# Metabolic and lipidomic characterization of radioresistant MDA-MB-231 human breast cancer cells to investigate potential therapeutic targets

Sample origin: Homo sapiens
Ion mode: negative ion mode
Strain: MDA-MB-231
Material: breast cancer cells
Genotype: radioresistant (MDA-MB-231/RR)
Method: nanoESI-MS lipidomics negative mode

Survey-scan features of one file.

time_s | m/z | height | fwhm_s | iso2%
44 | 632.5 | 5.0e3 | 25 | -
44 | 1064.0 | 4.7e3 | 2 | -
44 | 1068.3 | 4.4e3 | 9 | -
44 | 805.4 | 4.2e3 | 5 | -
44 | 593.0 | 4.2e3 | 7 | -
44 | 508.7 | 4.0e3 | 3 | -
44 | 538.4 | 3.9e3 | 3 | -
44 | 775.8 | 3.3e3 | 2 | -
44 | 746.6 | 3.3e3 | 5 | -
44 | 764.5 | 3.1e3 | 3 | -
44 | 600.8 | 3.1e3 | 1 | -
44 | 558.7 | 7.0e3 | 2 | -
44 | 567.1 | 6.1e3 | 10 | -
44 | 761.1 | 5.9e3 | 7 | -
44 | 833.4 | 5.0e3 | 3 | -
44 | 820.4 | 3.8e3 | 5 | -
44 | 818.4 | 6.0e3 | 7 | -
44 | 806.8 | 4.9e3 | 3 | -
44 | 617.1 | 4.0e3 | 7 | -
44 | 792.4 | 3.8e3 | 6 | -
44 | 1043.0 | 3.8e3 | 2 | -
44 | 745.6 | 3.6e3 | 5 | -
44 | 1014.5 | 3.5e3 | 11 | -
44 | 1069.0 | 3.5e3 | 6 | -
44 | 637.1 | 3.3e3 | 9 | -
44 | 789.4 | 6.5e3 | 7 | -
44 | 618.0 | 4.5e3 | 3 | -
44 | 783.8 | 4.4e3 | 5 | -
44 | 775.5 | 3.9e3 | 6 | -
44 | 776.6 | 3.4e3 | 4 | -
44 | 600.4 | 3.1e3 | 1 | -
45 | 568.6 | 4.7e3 | 1 | -
45 | 581.2 | 3.8e3 | 7 | -
45 | 773.6 | 3.2e3 | 10 | -
45 | 582.8 | 7.1e3 | 4 | -
45 | 580.7 | 4.9e3 | 6 | -
45 | 579.2 | 4.7e3 | 6 | -
45 | 888.7 | 3.7e3 | 6 | -
45 | 864.7 | 3.7e3 | 8 | -
45 | 720.5 | 3.5e3 | 6 | -
45 | 806.9 | 6.7e3 | 4 | -
45 | 836.4 | 4.1e3 | 4 | -
45 | 1057.5 | 3.4e3 | 4 | -
45 | 883.6 | 3.3e3 | 4 | -
45 | 811.0 | 3.2e3 | 2 | -
45 | 551.5 | 3.1e3 | 3 | -
45 | 807.1 | 6.7e3 | 8 | -
45 | 551.2 | 5.1e3 | 11 | -
45 | 844.5 | 4.9e3 | 3 | -
45 | 1064.6 | 3.6e3 | 10 | -
45 | 570.5 | 3.2e3 | 1 | -
45 | 550.1 | 5.1e3 | 14 | -
45 | 626.3 | 3.9e3 | 3 | -
45 | 624.0 | 3.5e3 | 9 | -
45 | 1036.2 | 3.3e3 | 1 | -
45 | 609.7 | 5.9e3 | 5 | -
45 | 577.1 | 4.1e3 | 8 | -
45 | 790.8 | 3.3e3 | 1 | -
45 | 604.9 | 3.2e3 | 4 | -
45 | 625.4 | 3.1e3 | 7 | -
45 | 759.6 | 7.0e3 | 8 | -
45 | 600.1 | 6.0e3 | 8 | -
45 | 791.4 | 3.9e3 | 9 | -
45 | 749.6 | 3.4e3 | 5 | -
45 | 625.9 | 3.3e3 | 2 | -
45 | 510.5 | 3.3e3 | 2 | -
45 | 614.4 | 4.2e3 | 2 | -
45 | 576.3 | 4.1e3 | 1 | -
45 | 831.6 | 4.0e3 | 6 | -
45 | 832.4 | 3.8e3 | 7 | -
45 | 748.1 | 3.5e3 | 3 | -
45 | 722.6 | 3.4e3 | 8 | -
45 | 866.5 | 3.3e3 | 5 | -
45 | 605.7 | 3.2e3 | 4 | -
46 | 809.7 | 4.5e3 | 12 | -
46 | 633.9 | 4.0e3 | 7 | -
46 | 861.6 | 3.6e3 | 9 | -
46 | 773.5 | 3.4e3 | 8 | -
46 | 567.1 | 5.4e3 | 3 | -
46 | 630.9 | 5.1e3 | 4 | -
46 | 534.1 | 3.5e3 | 13 | -
46 | 833.9 | 3.4e3 | 1 | -
46 | 635.0 | 3.2e3 | 11 | -
46 | 598.4 | 3.1e3 | 1 | -
46 | 569.3 | 3.1e3 | 1 | -
46 | 748.6 | 6.6e3 | 3 | -
46 | 609.8 | 6.0e3 | 1 | -
46 | 539.1 | 5.8e3 | 5 | -
46 | 578.5 | 4.6e3 | 1 | -
46 | 1066.6 | 4.6e3 | 8 | -
46 | 593.4 | 4.6e3 | 3 | -
46 | 784.0 | 4.2e3 | 3 | -
46 | 533.3 | 3.6e3 | 5 | -
46 | 549.1 | 3.5e3 | 8 | -
46 | 558.6 | 7.2e3 | 6 | -
46 | 578.2 | 6.8e3 | 7 | -
46 | 886.5 | 6.3e3 | 3 | -
46 | 590.3 | 4.4e3 | 3 | -
46 | 511.2 | 4.3e3 | 8 | -
46 | 764.5 | 3.6e3 | 8 | -
